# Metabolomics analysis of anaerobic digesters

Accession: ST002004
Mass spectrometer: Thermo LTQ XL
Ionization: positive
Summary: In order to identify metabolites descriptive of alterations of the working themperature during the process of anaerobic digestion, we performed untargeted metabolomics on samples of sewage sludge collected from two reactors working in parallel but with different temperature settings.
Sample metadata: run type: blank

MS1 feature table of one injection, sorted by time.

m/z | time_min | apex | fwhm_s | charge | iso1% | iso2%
178.125 | 7.25 | 1.3e4 | 9 | - | - | -
105.042 | 7.25 | 8.5e3 | 22 | - | - | -
391.284 | 7.25 | 8.1e3 | 61 | - | - | -
264.216 | 7.25 | 7.5e3 | 18 | - | - | -
102.068 | 7.25 | 6.9e3 | 11 | - | - | -
123.091 | 7.26 | 2.9e5 | 5 | - | - | -
64.015 | 7.26 | 1.9e5 | 8 | - | - | -
159.124 | 7.26 | 7.7e3 | 29 | - | - | -
95.060 | 7.26 | 7.0e3 | 11 | - | - | -
195.122 | 7.26 | 6.5e3 | 8 | - | - | -
194.117 | 7.26 | 5.3e3 | 7 | - | - | -
290.232 | 7.28 | 5.2e3 | 5 | - | - | -
79.989 | 7.29 | 3.4e5 | 5 | - | - | -
74.096 | 7.29 | 5.9e4 | 6 | - | - | -
503.377 | 7.29 | 6.1e3 | 9 | - | - | -
130.159 | 7.31 | 2.6e5 | 17 | 1 | 5 | -
274.237 | 7.32 | 2.1e4 | 31 | - | - | -
114.091 | 7.34 | 1.7e4 | 30 | - | - | -
268.102 | 7.34 | 1.3e4 | 23 | - | - | -
286.237 | 7.34 | 7.5e3 | 11 | - | - | -
164.139 | 7.35 | 6.0e3 | 12 | - | - | -
325.072 | 7.37 | 1.2e4 | 6 | - | - | -
457.411 | 7.37 | 8.8e3 | 13 | - | - | -
60.057 | 7.37 | 7.3e3 | 41 | - | - | -
275.241 | 7.37 | 7.3e3 | 7 | - | - | -
158.153 | 7.37 | 6.5e3 | 13 | - | - | -
309.099 | 7.37 | 5.8e3 | 15 | - | - | -
420.280 | 7.37 | 5.1e3 | 8 | - | - | -
399.358 | 7.38 | 2.8e4 | 9 | 1 | 29 | -
399.999 | 7.38 | 6.2e3 | 36 | - | - | -
82.052 | 7.38 | 6.1e3 | 61 | - | - | -
81.987 | 7.40 | 1.4e4 | 18 | - | - | -
164.099 | 7.41 | 7.6e3 | 5 | - | - | -
164.120 | 7.43 | 8.0e3 | 7 | - | - | -
101.041 | 7.43 | 6.7e3 | 28 | - | - | -
50.703 | 7.43 | 6.2e3 | 37 | - | - | -
163.968 | 7.44 | 8.0e3 | 26 | - | - | -
260.222 | 7.46 | 1.6e4 | 26 | - | - | -
325.073 | 7.46 | 1.1e4 | 8 | - | - | -
507.328 | 7.46 | 8.5e3 | 29 | - | - | -
267.172 | 7.46 | 6.4e3 | 12 | - | - | -
164.094 | 7.46 | 5.3e3 | 10 | - | - | -
287.116 | 7.47 | 8.2e4 | 35 | - | - | -
164.118 | 7.47 | 1.3e4 | 20 | - | - | -
83.060 | 7.47 | 1.0e4 | 19 | - | - | -
102.067 | 7.47 | 6.6e3 | 16 | - | - | -
286.122 | 7.50 | 1.0e4 | 16 | - | - | -
443.334 | 7.50 | 5.4e3 | 9 | - | - | -
268.097 | 7.52 | 1.9e4 | 27 | - | - | -
178.125 | 7.52 | 1.3e4 | 7 | - | - | -
66.149 | 7.52 | 7.3e3 | 29 | - | - | -
101.056 | 7.52 | 6.5e3 | 10 | - | - | -
101.085 | 7.52 | 6.1e3 | 15 | - | - | -
567.328 | 7.52 | 5.3e3 | 9 | - | - | -
526.431 | 7.53 | 9.9e3 | 10 | - | - | -
197.164 | 7.53 | 9.4e3 | 24 | - | - | -
397.294 | 7.53 | 5.5e3 | 6 | - | - | -
262.201 | 7.55 | 2.0e4 | 18 | - | - | -
325.072 | 7.55 | 1.3e4 | 4 | - | - | -
104.107 | 7.55 | 6.2e3 | 26 | - | - | -
119.089 | 7.55 | 5.3e3 | 6 | - | - | -
64.015 | 7.56 | 2.2e5 | 10 | - | - | -
81.988 | 7.56 | 1.6e4 | 8 | - | - | -
268.103 | 7.56 | 1.3e4 | 10 | - | - | -
166.112 | 7.56 | 7.5e3 | 50 | - | - | -
79.989 | 7.58 | 3.4e5 | 6 | - | - | -
224.128 | 7.58 | 6.6e3 | 7 | - | - | -
100.112 | 7.58 | 4.9e3 | 6 | - | - | -
287.116 | 7.59 | 8.5e4 | 17 | - | - | -
79.029 | 7.59 | 6.0e3 | 15 | - | - | -
163.132 | 7.59 | 6.0e3 | 11 | - | - | -
155.154 | 7.61 | 2.6e4 | 21 | - | - | -
111.066 | 7.61 | 7.7e3 | 28 | - | - | -
146.980 | 7.61 | 5.3e3 | 7 | - | - | -
177.142 | 7.61 | 5.1e3 | 7 | - | - | -
146.095 | 7.63 | 6.7e3 | 14 | - | - | -
150.094 | 7.63 | 6.4e3 | 17 | - | - | -
246.206 | 7.64 | 3.2e5 | 25 | - | - | -
151.096 | 7.64 | 8.6e3 | 11 | - | - | -
264.217 | 7.64 | 8.4e3 | 13 | - | - | -
325.072 | 7.66 | 1.3e4 | 14 | - | - | -
267.171 | 7.66 | 1.1e4 | 4 | - | - | -
114.091 | 7.67 | 1.4e4 | 32 | - | - | -
165.107 | 7.67 | 1.0e4 | 51 | - | - | -
449.216 | 7.67 | 7.9e3 | 13 | - | - | -
56.049 | 7.67 | 5.8e3 | 21 | - | - | -
288.117 | 7.69 | 9.8e3 | 49 | - | - | -
286.122 | 7.69 | 8.5e3 | 16 | - | - | -
59.067 | 7.69 | 5.5e3 | 20 | - | - | -
391.225 | 7.69 | 4.9e3 | 8 | - | - | -
104.992 | 7.72 | 1.2e4 | 22 | - | - | -
165.109 | 7.73 | 1.9e5 | 42 | - | - | -
232.190 | 7.73 | 1.1e4 | 23 | - | - | -
382.028 | 7.75 | 9.6e3 | 67 | - | - | -
503.376 | 7.75 | 6.2e3 | 11 | - | - | -
81.988 | 7.76 | 2.4e4 | 7 | - | - | -
138.938 | 7.76 | 5.4e3 | 6 | - | - | -
202.180 | 7.78 | 1.5e4 | 8 | - | - | -
109.076 | 7.78 | 1.2e4 | 6 | - | - | -
111.091 | 7.78 | 1.1e4 | 15 | - | - | -
526.430 | 7.78 | 7.7e3 | 7 | - | - | -
64.015 | 7.79 | 2.3e5 | 12 | - | - | -
263.178 | 7.79 | 7.7e3 | 40 | - | - | -
102.068 | 7.79 | 7.5e3 | 14 | - | - | -
194.117 | 7.79 | 7.3e3 | 6 | - | - | -
79.029 | 7.79 | 6.5e3 | 9 | - | - | -
178.125 | 7.81 | 1.8e4 | 9 | - | - | -
120.966 | 7.82 | 1.2e4 | 9 | - | - | -
507.328 | 7.85 | 7.2e3 | 7 | - | - | -
391.224 | 7.85 | 6.9e3 | 15 | - | - | -
166.113 | 7.87 | 1.2e4 | 25 | - | - | -
326.066 | 7.87 | 1.0e4 | 44 | - | - | -
100.112 | 7.87 | 6.5e3 | 13 | - | - | -
98.975 | 7.87 | 6.4e3 | 17 | - | - | -
74.096 | 7.88 | 8.6e4 | 35 | - | - | -
164.049 | 7.88 | 1.7e4 | 62 | - | - | -
286.108 | 7.88 | 1.6e4 | 11 | - | - | -
155.086 | 7.88 | 1.1e4 | 40 | - | - | -
124.087 | 7.88 | 9.5e3 | 19 | - | - | -
325.072 | 7.88 | 8.9e3 | 11 | - | - | -
449.216 | 7.88 | 7.6e3 | 8 | - | - | -
199.180 | 7.88 | 7.5e3 | 5 | - | - | -
101.041 | 7.88 | 6.5e3 | 32 | - | - | -
164.140 | 7.88 | 6.5e3 | 8 | - | - | -
50.703 | 7.88 | 5.5e3 | 20 | - | - | -
164.116 | 7.90 | 2.3e4 | 17 | - | - | -
104.107 | 7.90 | 8.2e3 | 31 | - | - | -
456.350 | 7.90 | 6.4e3 | 13 | - | - | -
146.093 | 7.91 | 2.6e4 | 4 | - | - | -
114.091 | 7.91 | 1.8e4 | 58 | - | - | -
164.171 | 7.91 | 1.5e4 | 86 | - | - | -
105.042 | 7.91 | 1.0e4 | 27 | - | - | -
438.378 | 7.91 | 1.0e4 | 8 | - | - | -
459.351 | 7.91 | 8.9e3 | 30 | - | - | -
204.994 | 7.91 | 8.7e3 | 70 | - | - | -
391.284 | 7.91 | 7.8e3 | 37 | - | - | -
80.993 | 7.91 | 7.1e3 | 10 | - | - | -
192.138 | 7.91 | 6.4e3 | 11 | - | - | -
399.999 | 7.91 | 6.1e3 | 24 | - | - | -
66.149 | 7.93 | 8.0e3 | 77 | - | - | -
82.970 | 7.93 | 7.1e3 | 45 | - | - | -
64.015 | 7.94 | 2.5e5 | 7 | - | - | -
60.063 | 7.94 | 2.5e4 | 26 | - | - | -
286.108 | 7.94 | 2.0e4 | 11 | - | - | -
419.277 | 7.94 | 1.9e4 | 13 | - | - | -
330.336 | 7.94 | 1.5e4 | 7 | - | - | -
286.105 | 7.94 | 1.3e4 | 24 | - | - | -
230.139 | 7.94 | 7.7e3 | 9 | - | - | -
267.172 | 7.94 | 6.8e3 | 5 | - | - | -
138.938 | 7.94 | 6.6e3 | 13 | - | - | -
194.567 | 7.94 | 6.3e3 | 16 | - | - | -
397.294 | 7.94 | 5.5e3 | 7 | - | - | -
178.122 | 7.96 | 2.3e4 | 12 | - | - | -
171.068 | 7.96 | 9.6e3 | 29 | - | - | -
288.118 | 7.96 | 9.3e3 | 10 | - | - | -
225.134 | 7.96 | 9.0e3 | 45 | - | - | -
114.892 | 7.96 | 8.4e3 | 57 | - | - | -
232.144 | 7.96 | 6.7e3 | 7 | - | - | -
165.109 | 7.97 | 1.9e5 | 20 | - | - | -
95.060 | 7.97 | 1.2e4 | 24 | - | - | -
97.076 | 7.97 | 1.0e4 | 7 | - | - | -
254.157 | 7.97 | 8.8e3 | 7 | - | - | -
101.074 | 7.97 | 8.3e3 | 14 | - | - | -
482.404 | 7.97 | 7.7e3 | 16 | - | - | -
199.180 | 7.97 | 6.8e3 | 5 | - | - | -
81.987 | 7.99 | 2.2e4 | 15 | - | - | -
479.279 | 7.99 | 7.5e3 | 5 | - | - | -
268.097 | 8.02 | 1.5e4 | 12 | - | - | -
325.072 | 8.02 | 1.4e4 | 18 | - | - | -
77.071 | 8.02 | 7.0e3 | 9 | - | - | -
123.089 | 8.03 | 2.4e4 | 8 | - | - | -
146.095 | 8.03 | 1.0e4 | 5 | - | - | -
289.113 | 8.03 | 8.2e3 | 31 | - | - | -
123.086 | 8.03 | 7.8e3 | 17 | - | - | -
158.153 | 8.03 | 6.8e3 | 7 | - | - | -
263.178 | 8.03 | 6.4e3 | 34 | - | - | -
146.100 | 8.03 | 5.4e3 | 7 | - | - | -
288.116 | 8.05 | 1.0e4 | 37 | - | - | -
107.055 | 8.05 | 9.4e3 | 4 | - | - | -
274.237 | 8.05 | 6.6e3 | 14 | - | - | -
144.982 | 8.05 | 5.8e3 | 10 | - | - | -
114.893 | 8.05 | 5.4e3 | 8 | - | - | -
166.113 | 8.06 | 1.0e4 | 18 | - | - | -
146.099 | 8.06 | 9.7e3 | 32 | - | - | -
507.328 | 8.06 | 9.6e3 | 8 | - | - | -
97.076 | 8.06 | 9.0e3 | 20 | - | - | -
164.096 | 8.06 | 6.8e3 | 11 | - | - | -
609.176 | 8.06 | 6.4e3 | 7 | - | - | -
64.015 | 8.08 | 2.5e5 | 9 | - | - | -
192.141 | 8.08 | 4.0e4 | 48 | - | - | -
104.992 | 8.08 | 1.2e4 | 12 | - | - | -
182.031 | 8.08 | 8.6e3 | 8 | - | - | -
100.112 | 8.08 | 6.6e3 | 13 | - | - | -
247.210 | 8.09 | 1.0e4 | 22 | - | - | -
105.042 | 8.11 | 9.2e3 | 38 | - | - | -
232.144 | 8.11 | 5.9e3 | 7 | - | - | -
109.076 | 8.12 | 2.1e4 | 17 | - | - | -
406.203 | 8.12 | 1.5e4 | 15 | - | - | -
207.159 | 8.12 | 9.7e3 | 41 | - | - | -
194.566 | 8.12 | 5.5e3 | 29 | - | - | -
146.093 | 8.14 | 1.7e4 | 6 | - | - | -
81.044 | 8.14 | 1.1e4 | 7 | - | - | -
286.123 | 8.14 | 9.6e3 | 9 | - | - | -
123.072 | 8.14 | 5.6e3 | 8 | - | - | -
526.430 | 8.14 | 5.3e3 | 10 | - | - | -
567.328 | 8.14 | 5.0e3 | 8 | - | - | -
167.110 | 8.15 | 5.4e3 | 11 | - | - | -
123.096 | 8.17 | 8.6e3 | 10 | - | - | -
480.279 | 8.17 | 5.0e3 | 12 | - | - | -
286.105 | 8.18 | 1.3e4 | 12 | - | - | -
326.067 | 8.20 | 1.1e4 | 17 | - | - | -
399.999 | 8.20 | 6.1e3 | 15 | - | - | -
60.044 | 8.21 | 3.6e5 | 5 | - | - | -
164.106 | 8.21 | 3.9e4 | 10 | - | - | -
81.987 | 8.21 | 1.9e4 | 18 | - | - | -
459.350 | 8.21 | 8.8e3 | 11 | - | - | -
82.970 | 8.21 | 7.4e3 | 19 | - | - | -
370.331 | 8.21 | 7.2e3 | 24 | - | - | -
140.001 | 8.23 | 1.1e5 | 34 | - | - | -
104.107 | 8.23 | 8.3e3 | 8 | - | - | -
79.990 | 8.23 | 5.2e3 | 6 | - | - | -
391.284 | 8.24 | 9.9e3 | 41 | - | - | -
358.367 | 8.24 | 6.3e3 | 11 | - | - | -
356.352 | 8.24 | 6.0e3 | 8 | - | - | -
165.113 | 8.26 | 2.7e5 | 85 | - | - | -
165.109 | 8.26 | 1.7e5 | 24 | - | - | -
325.072 | 8.26 | 1.1e4 | 4 | - | - | -
243.287 | 8.26 | 9.2e3 | 31 | - | - | -
242.087 | 8.26 | 7.0e3 | 15 | - | - | -
158.985 | 8.27 | 5.5e3 | 5 | - | - | -
165.965 | 8.27 | 5.4e3 | 7 | - | - | -
200.023 | 8.29 | 2.6e5 | 18 | - | - | -
150.094 | 8.29 | 5.3e3 | 17 | - | - | -
178.125 | 8.31 | 1.8e4 | 38 | - | - | -
146.980 | 8.31 | 5.9e3 | 32 | - | - | -
166.106 | 8.32 | 1.0e5 | 91 | - | - | -
268.098 | 8.32 | 1.6e4 | 17 | - | - | -
64.015 | 8.34 | 3.4e5 | 7 | - | - | -
164.106 | 8.34 | 4.7e4 | 14 | - | - | -
56.049 | 8.34 | 7.7e3 | 24 | - | - | -
98.975 | 8.34 | 7.1e3 | 7 | - | - | -
164.116 | 8.35 | 1.6e4 | 10 | - | - | -
61.047 | 8.37 | 5.5e3 | 18 | - | - | -
146.094 | 8.38 | 1.1e4 | 12 | - | - | -
73.076 | 8.38 | 9.1e3 | 16 | - | - | -
456.350 | 8.38 | 5.3e3 | 13 | - | - | -
109.076 | 8.40 | 2.0e4 | 11 | - | - | -
382.029 | 8.40 | 7.9e3 | 10 | - | - | -
167.110 | 8.40 | 7.0e3 | 10 | - | - | -
415.324 | 8.40 | 5.8e3 | 13 | - | - | -
202.180 | 8.40 | 5.6e3 | 8 | - | - | -
326.067 | 8.41 | 1.6e4 | 14 | - | - | -
164.117 | 8.41 | 1.5e4 | 25 | - | - | -
164.106 | 8.43 | 2.8e4 | 3 | - | - | -
309.097 | 8.43 | 9.9e3 | 9 | - | - | -
286.126 | 8.43 | 7.2e3 | 10 | - | - | -
166.116 | 8.43 | 6.2e3 | 14 | - | - | -
104.739 | 8.43 | 5.4e3 | 13 | - | - | -
104.107 | 8.44 | 6.5e3 | 13 | - | - | -
266.157 | 8.46 | 1.7e4 | 20 | - | - | -
166.113 | 8.46 | 1.0e4 | 10 | - | - | -
97.076 | 8.46 | 1.0e4 | 20 | - | - | -
107.055 | 8.46 | 7.7e3 | 13 | - | - | -
309.096 | 8.46 | 5.9e3 | 10 | - | - | -
288.117 | 8.47 | 1.4e4 | 13 | - | - | -
150.094 | 8.49 | 5.7e3 | 11 | - | - | -
64.015 | 8.50 | 3.2e5 | 7 | - | - | -
123.089 | 8.50 | 2.2e4 | 10 | - | - | -
419.276 | 8.50 | 1.8e4 | 27 | - | - | -
286.122 | 8.50 | 1.2e4 | 14 | - | - | -
95.060 | 8.50 | 7.6e3 | 21 | - | - | -
123.052 | 8.50 | 7.1e3 | 28 | - | - | -
482.405 | 8.50 | 7.0e3 | 14 | - | - | -
140.001 | 8.52 | 1.3e5 | 20 | - | - | -
459.351 | 8.52 | 6.7e3 | 9 | - | - | -
285.973 | 8.52 | 5.4e3 | 5 | - | - | -
163.968 | 8.56 | 1.4e4 | 9 | - | - | -
165.965 | 8.56 | 6.1e3 | 8 | - | - | -
277.104 | 8.56 | 5.9e3 | 8 | - | - | -
123.093 | 8.58 | 2.0e4 | 10 | - | - | -
146.093 | 8.58 | 1.2e4 | 32 | - | - | -
507.327 | 8.58 | 9.5e3 | 49 | - | - | -
325.068 | 8.58 | 8.4e3 | 9 | - | - | -
123.089 | 8.59 | 1.4e4 | 5 | - | - | -
104.107 | 8.59 | 5.4e3 | 13 | - | - | -
124.088 | 8.61 | 7.3e3 | 17 | - | - | -
286.254 | 8.61 | 6.2e3 | 14 | - | - | -
60.044 | 8.62 | 3.2e5 | 5 | - | - | -
95.060 | 8.62 | 8.7e3 | 18 | - | - | -
77.071 | 8.62 | 6.2e3 | 28 | - | - | -
79.029 | 8.64 | 5.7e3 | 8 | - | - | -
140.001 | 8.67 | 1.5e5 | 17 | - | - | -
107.055 | 8.67 | 1.4e4 | 12 | - | - | -
294.929 | 8.67 | 1.3e4 | 3 | - | - | -
146.094 | 8.67 | 1.3e4 | 5 | - | - | -
241.049 | 8.67 | 1.2e4 | 5 | - | - | -
286.098 | 8.67 | 1.1e4 | 12 | - | - | -
267.171 | 8.67 | 1.0e4 | 7 | - | - | -
316.985 | 8.67 | 9.9e3 | 3 | - | - | -
98.975 | 8.67 | 9.4e3 | 24 | - | - | -
269.100 | 8.67 | 8.3e3 | 13 | - | - | -
102.074 | 8.68 | 7.3e3 | 8 | - | - | -
306.263 | 8.70 | 1.1e4 | 107 | - | - | -
81.044 | 8.70 | 9.9e3 | 34 | - | - | -
182.031 | 8.70 | 9.4e3 | 19 | - | - | -
109.076 | 8.70 | 9.4e3 | 12 | - | - | -
499.373 | 8.71 | 1.2e4 | 49 | - | - | -
96.921 | 8.71 | 8.7e3 | 12 | - | - | -
286.127 | 8.71 | 7.8e3 | 9 | - | - | -
345.170 | 8.71 | 7.7e3 | 7 | - | - | -
64.015 | 8.73 | 3.3e5 | 5 | - | - | -
455.347 | 8.73 | 2.9e4 | 24 | - | - | -
242.087 | 8.73 | 5.9e3 | 13 | - | - | -
285.973 | 8.73 | 5.3e3 | 12 | - | - | -
286.122 | 8.76 | 1.8e4 | 12 | - | - | -
609.174 | 8.76 | 9.9e3 | 22 | - | - | -
183.047 | 8.76 | 7.4e3 | 10 | - | - | -
261.131 | 8.76 | 5.8e3 | 8 | - | - | -
199.180 | 8.77 | 9.4e3 | 53 | - | - | -
269.100 | 8.77 | 7.7e3 | 4 | - | - | -
286.105 | 8.79 | 1.4e4 | 12 | - | - | -
354.941 | 8.79 | 8.3e3 | 11 | - | - | -
567.329 | 8.79 | 7.1e3 | 5 | - | - | -
254.157 | 8.79 | 6.6e3 | 11 | - | - | -
155.153 | 8.79 | 6.3e3 | 8 | - | - | -
95.024 | 8.79 | 6.2e3 | 21 | - | - | -
286.129 | 8.80 | 9.0e3 | 6 | - | - | -
164.117 | 8.82 | 9.2e3 | 14 | - | - | -
165.106 | 8.82 | 7.4e3 | 5 | - | - | -
480.279 | 8.82 | 6.7e3 | 8 | - | - | -
546.398 | 8.82 | 6.4e3 | 13 | - | - | -
129.102 | 8.83 | 7.5e3 | 33 | - | - | -
243.287 | 8.85 | 8.2e3 | 14 | - | - | -
158.984 | 8.85 | 6.0e3 | 12 | - | - | -
310.092 | 8.85 | 5.3e3 | 5 | - | - | -
60.044 | 8.86 | 3.4e5 | 11 | - | - | -
164.106 | 8.86 | 2.6e4 | 7 | - | - | -
81.987 | 8.86 | 2.6e4 | 43 | - | - | -
286.107 | 8.86 | 1.6e4 | 13 | - | - | -
151.096 | 8.86 | 7.2e3 | 12 | - | - | -
267.171 | 8.86 | 6.9e3 | 15 | - | - | -
274.273 | 8.88 | 7.0e3 | 5 | - | - | -
286.254 | 8.88 | 6.1e3 | 9 | - | - | -
270.093 | 8.88 | 5.3e3 | 9 | - | - | -
391.283 | 8.91 | 1.2e4 | 7 | - | - | -
109.076 | 8.91 | 9.3e3 | 8 | - | - | -
64.015 | 8.94 | 3.4e5 | 6 | - | - | -
104.992 | 8.94 | 2.5e4 | 21 | - | - | -
309.098 | 8.94 | 1.2e4 | 17 | - | - | -
155.154 | 8.94 | 9.7e3 | 6 | - | - | -
268.104 | 8.94 | 9.4e3 | 11 | - | - | -
59.066 | 8.94 | 8.5e3 | 13 | - | - | -
124.086 | 8.94 | 6.8e3 | 27 | - | - | -
61.047 | 8.94 | 6.1e3 | 14 | - | - | -
286.108 | 8.95 | 2.2e4 | 14 | - | - | -
122.964 | 8.95 | 5.8e3 | 4 | - | - | -
204.015 | 8.97 | 8.0e3 | 25 | - | - | -
64.015 | 8.98 | 3.3e5 | 4 | - | - | -
165.109 | 8.98 | 6.4e4 | 11 | - | - | -
96.921 | 8.98 | 1.3e4 | 15 | - | - | -
254.157 | 8.98 | 7.4e3 | 15 | - | - | -
60.044 | 9.00 | 3.2e5 | 5 | - | - | -
325.073 | 9.00 | 1.9e4 | 5 | - | - | -
139.990 | 9.00 | 5.9e3 | 11 | - | - | -
183.047 | 9.01 | 1.1e4 | 6 | - | - | -
241.049 | 9.01 | 8.5e3 | 27 | - | - | -
165.965 | 9.01 | 8.4e3 | 16 | - | - | -
95.060 | 9.01 | 5.0e3 | 9 | - | - | -
98.975 | 9.03 | 8.4e3 | 19 | - | - | -
242.087 | 9.03 | 8.1e3 | 14 | - | - | -
158.985 | 9.03 | 7.3e3 | 21 | - | - | -
114.091 | 9.04 | 9.4e3 | 7 | - | - | -
458.349 | 9.06 | 9.8e3 | 13 | - | - | -
56.049 | 9.06 | 5.6e3 | 19 | - | - | -
139.990 | 9.07 | 5.6e3 | 18 | - | - | -
411.321 | 9.09 | 1.1e4 | 32 | - | - | -
300.133 | 9.09 | 7.4e3 | 14 | - | - | -
114.893 | 9.09 | 5.6e3 | 7 | - | - | -
64.015 | 9.10 | 3.4e5 | 9 | - | - | -
81.987 | 9.10 | 3.4e4 | 17 | - | - | -
155.086 | 9.10 | 2.2e4 | 15 | - | - | -
204.994 | 9.10 | 8.8e3 | 23 | - | - | -
202.027 | 9.10 | 7.5e3 | 9 | - | - | -
200.018 | 9.10 | 7.4e3 | 6 | - | - | -
182.031 | 9.12 | 9.2e3 | 15 | - | - | -
237.978 | 9.12 | 8.4e3 | 6 | - | - | -
194.562 | 9.12 | 6.7e3 | 24 | - | - | -
112.895 | 9.13 | 2.1e4 | 35 | - | - | -
243.287 | 9.13 | 7.7e3 | 15 | - | - | -
184.045 | 9.13 | 7.0e3 | 6 | - | - | -
54.239 | 9.13 | 5.1e3 | 12 | - | - | -
64.015 | 9.15 | 3.3e5 | 4 | - | - | -
60.044 | 9.15 | 3.1e5 | 7 | - | - | -
286.108 | 9.15 | 2.8e4 | 7 | - | - | -
79.029 | 9.15 | 6.9e3 | 6 | - | - | -
286.106 | 9.16 | 2.3e4 | 14 | - | - | -
268.096 | 9.16 | 2.0e4 | 8 | - | - | -
60.057 | 9.18 | 1.4e4 | 22 | - | - | -
247.166 | 9.18 | 1.2e4 | 15 | - | - | -
213.934 | 9.18 | 1.0e4 | 14 | - | - | -
